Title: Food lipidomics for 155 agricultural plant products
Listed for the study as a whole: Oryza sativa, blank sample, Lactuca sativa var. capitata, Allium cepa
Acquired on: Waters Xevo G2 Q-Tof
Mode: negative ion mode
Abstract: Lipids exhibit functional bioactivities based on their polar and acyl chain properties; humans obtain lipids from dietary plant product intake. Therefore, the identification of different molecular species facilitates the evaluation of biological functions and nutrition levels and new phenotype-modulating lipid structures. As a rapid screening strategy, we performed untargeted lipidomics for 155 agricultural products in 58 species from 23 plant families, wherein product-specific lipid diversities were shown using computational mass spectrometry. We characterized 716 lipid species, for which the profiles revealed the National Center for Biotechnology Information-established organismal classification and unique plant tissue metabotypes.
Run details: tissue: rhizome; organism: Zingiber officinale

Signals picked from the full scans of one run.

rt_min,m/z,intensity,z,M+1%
1.43,565.324,4.0e2,-,-
1.43,565.097,3.7e2,-,-
1.43,223.839,1.9e2,-,-
1.43,432.269,1.6e2,-,-
1.43,303.161,3.7e2,-,-
1.43,563.105,3.1e2,-,-
1.43,625.348,1.8e2,-,-
1.43,319.229,5.8e2,-,-
1.44,625.106,2.9e2,-,-
1.44,429.278,2.2e2,-,-
1.44,142.882,4.3e2,-,-
1.44,159.975,3.0e2,-,-
1.44,565.313,2.8e2,-,-
1.44,549.321,2.6e2,-,-
1.44,693.380,1.7e2,-,-
1.45,593.346,6.7e2,-,-
1.45,463.274,6.4e2,-,-
1.45,137.007,2.7e2,-,-
1.45,594.357,2.2e2,-,-
1.45,591.335,5.7e2,-,-
1.46,322.716,3.9e2,-,-
1.46,403.271,2.6e2,-,-
1.46,257.819,5.3e2,-,-
1.46,101.932,2.4e2,-,-
1.46,651.354,8.5e2,-,-
1.46,319.189,5.5e2,-,-
1.46,210.949,2.8e2,-,-
1.47,199.804,3.8e2,-,-
1.47,116.931,2.0e2,-,-
1.47,109.040,4.8e2,-,-
1.47,485.285,3.4e2,-,-
1.47,738.399,1.9e2,-,-
1.48,508.313,5.8e2,-,-
1.48,375.252,3.2e2,-,-
1.48,486.283,1.9e2,-,-
1.49,579.122,4.9e2,-,-
1.49,737.388,2.2e2,-,-
1.49,618.153,2.2e2,-,-
1.49,195.812,7.7e2,-,-
1.49,549.320,4.3e2,-,-
1.49,374.170,2.8e2,-,-
1.49,333.208,2.2e2,-,-
1.49,480.277,2.1e2,-,-
1.50,187.859,3.6e2,-,-
1.50,727.377,2.2e2,-,-
1.50,443.299,2.1e2,-,-
1.50,651.353,4.4e2,-,-
1.50,317.209,3.8e2,-,-
1.50,144.922,3.2e2,-,-
1.51,707.426,5.2e2,-,-
1.51,754.370,3.8e2,-,-
1.51,737.395,3.3e2,-,-
1.51,448.253,2.4e2,-,-
1.51,637.133,1.7e2,-,-
1.51,149.062,5.4e2,-,-
1.51,162.839,3.9e2,-,-
1.51,649.332,3.8e2,-,-
1.52,373.165,8.1e2,-,-
1.52,255.826,4.3e2,-,-
1.52,121.040,2.7e2,-,-
1.52,255.821,4.6e2,-,-
1.52,560.316,4.2e2,-,-
1.52,144.883,2.8e2,-,-
1.53,631.324,6.8e2,-,-
1.53,109.040,6.0e2,-,-
1.53,559.315,5.6e2,-,-
1.53,504.283,5.4e2,-,-
1.53,398.253,3.8e2,-,-
1.53,593.136,2.3e2,-,-
1.53,589.319,1.7e2,-,-
1.53,654.320,4.4e2,-,-
1.53,485.285,3.6e2,-,-
1.53,464.276,3.1e2,-,-
1.53,595.371,2.4e2,-,-
1.54,358.234,3.0e2,-,-
1.54,159.978,3.0e2,-,-
1.54,538.094,2.6e2,-,-
1.54,559.311,6.1e2,-,-
1.54,579.123,3.9e2,-,-
1.54,431.297,3.8e2,-,-
1.54,593.357,2.3e2,-,-
1.54,142.881,2.2e2,-,-
1.54,107.027,2.0e2,-,-
1.54,479.282,1.6e2,-,-
1.54,592.338,8.7e2,-,-
1.54,257.814,3.0e2,-,-
1.55,492.022,6.2e2,-,-
1.55,337.243,3.4e2,-,-
1.55,299.201,3.3e2,-,-
1.55,723.395,2.6e2,-,-
1.55,162.843,3.4e2,-,-
1.56,331.188,4.5e2,-,-
1.56,182.838,2.2e2,-,-
1.56,471.332,2.1e2,-,-
1.56,463.273,2.1e2,-,-
1.56,513.319,1.9e2,-,-
1.56,650.341,1.8e2,-,-
1.57,199.806,5.3e2,-,-
1.57,621.340,3.6e2,-,-
1.57,458.310,2.8e2,-,-
1.57,571.298,4.2e2,-,-
1.57,317.219,3.3e2,-,-
1.57,536.097,2.8e2,-,-
1.58,318.175,6.3e2,-,-
1.58,289.142,2.5e2,-,-
1.58,509.297,2.2e2,-,-
1.58,504.305,5.8e2,-,-
1.58,160.843,5.0e2,-,-
1.58,480.011,5.0e2,-,-
1.58,348.227,4.6e2,-,-
1.58,533.294,3.5e2,-,-
1.58,320.194,3.4e2,-,-
1.58,633.343,2.8e2,-,-
1.58,244.200,2.7e2,-,-
1.58,388.254,1.9e2,-,-
1.59,506.053,3.8e2,-,-
1.59,358.241,3.6e2,-,-
1.59,326.191,2.6e2,-,-
1.59,255.825,5.3e2,-,-
1.59,565.332,4.6e2,-,-
1.59,197.808,8.2e2,-,-
1.59,162.839,6.2e2,-,-
1.59,137.008,2.2e2,-,-
1.59,123.054,1.7e2,-,-
1.60,571.287,6.0e2,-,-
1.60,471.321,3.9e2,-,-
1.60,634.341,3.0e2,-,-
1.60,448.251,3.2e2,-,-
1.61,607.338,3.9e2,-,-
1.61,620.145,2.0e2,-,-
1.61,671.381,1.8e2,-,-
1.61,464.283,6.8e2,-,-
1.61,106.038,2.1e2,-,-
1.61,505.298,2.1e2,-,-
1.61,696.385,1.6e2,-,-
1.61,443.278,1.6e2,-,-
1.62,531.083,5.9e2,-,-
1.62,609.331,1.7e2,-,-
1.62,424.256,7.3e2,-,-
1.62,483.271,7.0e2,-,-
1.62,568.363,4.4e2,1,31
1.62,675.345,3.0e2,-,-
1.62,463.263,2.9e2,-,-
1.62,419.151,1.9e2,-,-
1.63,444.093,7.0e2,-,-
1.63,631.325,3.2e2,-,-
1.63,116.931,2.8e2,-,-
1.63,482.077,2.1e2,-,-
1.63,597.296,1.8e2,-,-
1.63,504.298,7.3e2,-,-
1.63,565.335,5.2e2,-,-
1.63,641.120,2.4e2,-,-
1.63,144.880,1.9e2,-,-
1.64,539.286,4.9e2,-,-
1.64,431.300,2.0e2,-,-
1.65,255.824,4.7e2,-,-
1.65,258.229,4.0e2,-,-
1.65,676.373,3.7e2,-,-
1.65,510.062,2.7e2,-,-
1.65,607.363,2.1e2,-,-
1.65,101.932,1.7e2,-,-
1.65,446.094,3.7e2,-,-
1.65,320.715,2.2e2,-,-
1.66,637.123,7.5e2,1,52
1.66,576.213,6.4e2,-,-
1.66,221.839,5.6e2,-,-
1.66,506.057,4.1e2,-,-
1.66,694.373,3.0e2,-,-
1.66,337.207,2.0e2,-,-
1.67,636.354,2.0e2,-,-
1.67,698.371,1.9e2,-,-
1.67,693.359,7.0e2,-,-
1.67,552.092,6.3e2,-,-
1.67,554.089,5.6e2,-,-
1.67,463.271,4.5e2,-,-
1.67,199.803,3.5e2,-,-
1.68,579.121,5.1e2,-,-
1.68,577.122,3.7e2,-,-
1.68,107.028,2.3e2,-,-
1.68,607.333,2.3e2,-,-
1.68,464.283,6.6e2,-,-
1.70,464.278,5.5e2,1,45
1.70,150.063,3.6e2,-,-
1.70,391.243,2.7e2,-,-
1.71,134.036,7.6e2,-,-
1.71,371.238,5.0e2,-,-
1.71,578.131,2.0e2,-,-
1.71,119.025,1.9e2,-,-
1.72,478.288,2.8e2,-,-
1.72,554.307,2.1e2,-,-
1.73,504.306,7.8e2,-,-
1.73,480.016,6.7e2,-,-
1.73,696.334,2.2e2,-,-
1.73,107.024,2.0e2,-,-
1.73,707.424,7.2e2,-,-
1.73,593.139,6.9e2,-,-
1.73,506.043,3.8e2,-,-
1.73,191.020,2.7e2,-,-
1.73,134.865,2.4e2,-,-
1.74,591.143,6.4e2,-,-
1.74,402.271,5.8e2,-,-
1.74,372.248,2.5e2,-,-
1.74,142.881,2.2e2,-,-
1.75,603.317,2.2e2,-,-
1.76,481.023,3.0e2,-,-
1.77,692.169,5.6e2,-,-
1.77,199.804,4.4e2,-,-
1.77,565.330,3.6e2,-,-
1.77,573.324,2.0e2,-,-
1.77,696.345,3.0e2,-,-
1.77,101.933,2.2e2,-,-
1.78,581.316,5.2e2,-,-
1.78,384.257,5.0e2,-,-
1.78,503.291,4.8e2,-,-
1.78,402.264,2.9e2,-,-
1.78,399.255,2.5e2,-,-
1.78,593.341,2.0e2,-,-
1.78,593.088,2.0e2,-,-
1.78,665.369,1.9e2,-,-
1.79,721.450,6.4e2,-,-
1.79,506.052,4.3e2,-,-
1.79,495.307,2.5e2,-,-
1.79,583.335,2.1e2,-,-
1.80,659.422,5.0e2,-,-
1.80,660.422,3.8e2,-,-
1.80,533.080,2.5e2,-,-
1.80,794.169,1.8e2,-,-
1.81,646.115,5.6e2,-,-
1.81,664.353,3.7e2,-,-
1.81,293.167,3.1e2,-,-
1.81,611.320,3.1e2,-,-
1.81,622.330,2.5e2,-,-
1.81,320.716,1.8e2,-,-
1.81,137.012,1.7e2,-,-
1.82,119.050,5.5e2,-,-
1.82,659.408,4.8e2,-,-
1.82,622.340,4.4e2,-,-
1.82,199.168,3.4e2,-,-
1.82,144.921,2.7e2,-,-
1.82,694.168,2.6e2,-,-
1.82,109.041,7.0e2,-,-
1.82,597.313,6.2e2,-,-
1.82,648.114,3.6e2,-,-
1.82,513.355,2.8e2,-,-
1.82,971.576,2.7e2,-,-
1.83,211.167,5.1e2,-,-
1.83,608.320,4.8e2,-,-
1.83,195.809,3.3e2,-,-
1.83,259.820,2.6e2,-,-
1.83,142.886,2.0e2,-,-
1.85,219.845,8.3e2,-,-
1.85,257.814,2.9e2,-,-
1.85,121.036,1.8e2,-,-
1.86,221.842,7.3e2,-,-
1.86,586.096,3.1e2,-,-
1.86,655.395,2.8e2,-,-
1.87,676.409,4.8e2,-,-
1.88,423.254,8.6e2,-,-
1.88,581.305,5.8e2,-,-
1.88,378.277,3.2e2,-,-
1.88,255.819,2.4e2,-,-
1.88,577.359,1.7e2,-,-
1.88,591.094,6.2e2,-,-
1.88,593.075,5.3e2,-,-
1.88,160.839,3.8e2,-,-
1.88,722.220,1.6e2,-,-
1.90,348.228,5.9e2,-,-
1.90,289.217,4.2e2,-,-
1.90,641.406,3.6e2,-,-
1.90,191.020,3.6e2,-,-
1.90,539.284,3.0e2,-,-
1.90,506.040,2.8e2,-,-
1.90,591.137,2.7e2,-,-
1.90,116.924,2.1e2,-,-
1.90,713.355,1.9e2,-,-
1.91,447.317,2.0e2,-,-
1.93,480.314,6.1e2,-,-
1.93,930.592,5.3e2,-,-
1.93,651.344,2.2e2,-,-
1.96,295.228,7.6e2,-,-
1.96,545.242,6.8e2,-,-
1.96,672.379,5.0e2,-,-
1.96,322.714,2.4e2,-,-
1.97,431.303,7.4e2,-,-
1.97,348.222,6.8e2,-,-
1.97,546.335,4.2e2,-,-
1.97,670.368,3.6e2,-,-
1.97,609.155,3.5e2,-,-
1.99,546.344,5.9e2,-,-
2.00,649.386,6.5e2,-,-
2.00,195.812,6.3e2,-,-
2.00,149.062,6.2e2,-,-
2.00,653.153,5.1e2,-,-
2.00,121.039,3.0e2,-,-
2.00,144.884,2.3e2,-,-
2.01,374.238,3.4e2,-,-
2.01,707.419,1.7e2,-,-
2.02,257.819,3.0e2,-,-
2.02,370.242,2.1e2,-,-
2.02,134.034,1.6e2,-,-
2.03,221.840,6.4e2,-,-
2.03,635.361,3.6e2,-,-
2.04,301.219,4.4e2,-,-
2.04,620.171,3.8e2,-,-
2.04,116.929,2.7e2,-,-
2.04,705.412,3.3e2,-,-
2.07,772.236,7.8e2,1,32
2.07,431.240,5.8e2,-,-
2.07,195.138,3.4e2,-,-
2.09,219.848,6.9e2,-,-
2.09,375.250,4.7e2,-,-
2.09,1097.679,3.6e2,-,-
2.09,709.363,3.5e2,-,-
2.09,729.346,2.7e2,-,-
2.11,558.253,6.6e2,-,-
2.11,659.410,3.1e2,-,-
2.13,521.323,7.1e2,-,-
2.13,774.235,6.3e2,-,-
2.15,432.252,7.0e2,-,-
2.15,771.377,6.3e2,-,-
2.15,559.110,6.1e2,-,-
2.15,613.404,1.9e2,-,-
2.17,605.151,5.3e2,-,-
2.17,1105.692,5.2e2,-,-
2.17,600.340,4.2e2,-,-
2.17,501.363,3.8e2,-,-
2.17,662.338,2.9e2,-,-
2.20,1010.684,7.2e2,-,-
2.20,255.824,2.5e2,-,-
2.20,773.268,2.1e2,-,-
2.20,696.391,2.0e2,-,-
2.23,724.419,6.1e2,-,-
2.23,510.049,5.5e2,-,-
2.23,506.328,5.5e2,-,-
2.23,1011.662,4.6e2,-,-
2.23,415.305,4.0e2,-,-
2.23,299.197,3.6e2,-,-
2.23,369.253,2.7e2,-,-
2.23,663.384,2.0e2,-,-
2.24,485.273,7.9e2,-,-
2.24,425.272,7.0e2,-,-
2.24,529.344,5.3e2,1,45
2.27,678.406,7.5e2,-,-
2.27,656.391,2.1e2,-,-
2.27,688.410,1.8e2,-,-
2.29,442.332,2.0e2,-,-
2.30,664.414,3.7e2,-,-
2.30,191.019,2.6e2,-,-
2.32,773.380,1.8e2,-,-
2.33,651.385,5.5e2,-,-
2.33,101.934,4.3e2,-,-
2.33,660.424,3.1e2,-,-
2.33,484.277,2.6e2,-,-
2.34,343.229,3.5e2,-,-
2.34,199.804,2.7e2,-,-
2.35,619.169,5.6e2,-,-
2.36,696.421,2.3e2,-,-
2.36,561.100,1.9e2,-,-
2.36,560.119,1.6e2,-,-
2.38,573.120,7.8e2,-,-
2.38,372.224,6.5e2,-,-
2.38,354.243,5.5e2,-,-
2.38,162.835,2.9e2,-,-
2.38,559.103,2.6e2,-,-
2.38,142.882,2.2e2,-,-
2.40,460.286,8.6e2,-,-
2.42,448.281,7.0e2,-,-
2.42,491.313,4.7e2,-,-
2.42,568.362,4.3e2,-,-
2.43,771.370,5.0e2,-,-
2.43,160.842,3.2e2,-,-
2.43,322.714,2.9e2,-,-
2.44,343.222,3.8e2,-,-
2.44,816.464,1.7e2,-,-
2.45,487.298,2.1e2,-,-
2.46,676.407,8.1e2,-,-
2.46,427.279,7.9e2,-,-
2.46,423.250,7.4e2,-,-
2.46,221.840,4.7e2,-,-
2.46,491.329,3.8e2,-,-
2.46,773.235,3.4e2,-,-
2.46,149.062,3.0e2,-,-
2.47,741.455,4.2e2,-,-
2.47,677.392,4.0e2,-,-
2.47,320.717,1.7e2,-,-
2.48,257.818,3.8e2,-,-
2.48,695.454,3.6e2,-,-
2.48,490.329,1.6e2,-,-
2.49,321.205,8.2e2,-,-
2.49,772.239,7.7e2,-,-
2.49,219.845,6.8e2,-,-
2.49,335.222,5.0e2,-,-
2.49,772.369,4.8e2,-,-
2.49,299.201,4.3e2,-,-
2.49,627.387,3.2e2,-,-
2.49,116.930,3.1e2,-,-
2.49,442.326,3.0e2,-,-
2.49,699.431,2.9e2,-,-
2.49,1013.682,2.9e2,-,-
2.52,472.347,5.1e2,-,-
